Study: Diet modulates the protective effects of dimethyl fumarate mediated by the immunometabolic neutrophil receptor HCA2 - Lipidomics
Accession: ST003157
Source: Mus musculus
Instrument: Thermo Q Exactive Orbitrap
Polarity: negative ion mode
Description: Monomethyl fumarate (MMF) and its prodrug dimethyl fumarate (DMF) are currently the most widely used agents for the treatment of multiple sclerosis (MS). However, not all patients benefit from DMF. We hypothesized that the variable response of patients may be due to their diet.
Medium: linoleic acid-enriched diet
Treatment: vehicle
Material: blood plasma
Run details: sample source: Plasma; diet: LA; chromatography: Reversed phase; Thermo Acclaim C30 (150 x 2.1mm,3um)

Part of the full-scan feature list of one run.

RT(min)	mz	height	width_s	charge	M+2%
15.57	1267.614	1.5e5	16	-	-
15.57	1401.578	1.5e5	20	1	-
15.57	666.605	1.2e5	15	1	-
15.57	1469.564	1.2e5	19	1	-
15.57	1537.551	9.3e4	20	-	-
15.57	1347.607	7.7e4	28	1	-
15.57	1415.596	6.1e4	32	1	79
15.57	1483.582	5.8e4	25	1	-
15.57	1255.573	5.5e4	8	1	66
15.57	1391.548	5.4e4	8	-	-
15.57	1461.540	3.9e4	13	-	-
15.60	912.672	3.9e5	28	-	-
15.60	1605.538	6.1e4	16	-	-
15.60	1281.630	4.3e4	10	-	-
15.60	1077.666	3.9e4	29	-	-
15.63	1116.635	5.4e4	14	-	-
15.63	1048.648	4.9e4	29	-	-
15.63	1404.600	4.7e4	11	-	-
15.63	527.126	4.6e4	8	-	-
15.66	804.578	2.4e5	95	-	-
15.66	1564.910	2.1e5	19	1	37
15.66	640.591	1.7e5	14	1	-
15.66	1383.875	1.5e5	10	1	-
15.66	594.585	9.3e4	14	1	-
15.66	1632.896	8.9e4	12	1	-
15.66	1451.864	7.2e4	12	1	-
15.66	968.586	4.7e4	81	1	-
15.66	657.581	4.6e4	10	-	-
15.66	630.563	4.5e4	10	-	-
15.70	842.628	7.5e4	19	-	-
15.70	938.648	4.6e4	42	-	-
15.70	565.127	4.6e4	29	-	-
15.70	589.902	4.1e4	19	-	-
15.70	874.866	4.1e4	20	-	-
15.74	727.623	6.6e5	15	1	13
15.74	806.611	5.7e5	21	1	-
15.74	833.679	4.9e5	18	1	14
15.74	702.606	3.8e5	22	1	11
15.74	754.659	3.6e5	12	1	-
15.74	939.684	3.0e5	19	1	21
15.74	637.591	1.9e5	11	-	-
15.74	1007.671	1.8e5	19	1	19
15.74	778.620	1.5e5	15	1	-
15.74	918.586	1.4e5	15	1	-
15.74	874.599	1.3e5	18	1	-
15.74	811.674	1.3e5	19	-	-
15.74	986.574	1.2e5	12	1	-
15.74	752.563	1.2e5	11	-	-
15.74	768.557	1.1e5	19	1	-
15.74	1211.632	1.1e5	26	1	-
15.74	1143.645	1.1e5	32	1	-
15.74	888.664	1.0e5	19	-	-
15.74	828.531	1.0e5	13	-	-
15.74	986.725	1.0e5	11	1	-
15.74	958.811	1.0e5	13	1	-
15.74	824.613	9.2e4	13	1	-
15.74	1279.619	9.0e4	26	1	-
15.74	864.614	7.7e4	12	-	-
15.74	724.650	7.6e4	11	-	-
15.74	826.531	7.0e4	13	-	-
15.74	726.547	5.6e4	11	-	-
15.74	1190.535	5.5e4	12	-	-
15.74	1022.633	5.5e4	18	-	-
15.74	1004.729	5.3e4	11	-	-
15.74	1010.574	4.7e4	15	-	-
15.74	1090.621	4.7e4	16	1	-
15.74	1158.607	4.7e4	17	-	-
15.74	1037.641	4.0e4	11	-	-
15.79	678.607	7.3e5	12	1	12
15.79	856.690	6.9e5	12	-	-
15.79	808.671	5.5e5	12	1	-
15.79	632.601	4.6e5	12	1	-
15.79	1036.756	3.2e5	11	1	20
15.79	850.598	2.4e5	15	1	-
15.79	810.684	2.3e5	12	-	-
15.79	922.661	1.9e5	11	1	-
15.79	695.598	1.9e5	10	1	-
15.79	668.578	1.8e5	10	-	-
15.79	1075.658	1.3e5	26	1	-
15.79	990.750	1.2e5	12	1	-
15.79	1104.743	1.1e5	12	1	-
15.79	901.667	1.0e5	21	1	-
15.79	924.675	1.0e5	19	-	-
15.79	1054.561	8.7e4	12	-	-
15.79	773.655	6.7e4	15	-	-
15.79	1122.548	6.6e4	12	-	-
15.79	969.653	6.3e4	15	1	-
15.79	955.647	6.2e4	16	-	-
15.79	670.580	6.0e4	23	-	-
15.79	722.634	4.5e4	10	-	-
15.84	812.666	4.3e5	13	1	-
15.84	744.595	1.1e5	15	1	-
15.84	885.713	8.2e4	13	-	-
15.84	640.537	6.8e4	10	-	-
15.84	850.645	4.0e4	10	-	-
15.88	701.608	8.0e5	21	-	-
15.88	816.615	5.4e5	16	1	-
15.88	848.643	1.2e5	20	-	-
15.88	662.612	1.2e5	28	1	-
15.88	884.603	1.1e5	13	1	-
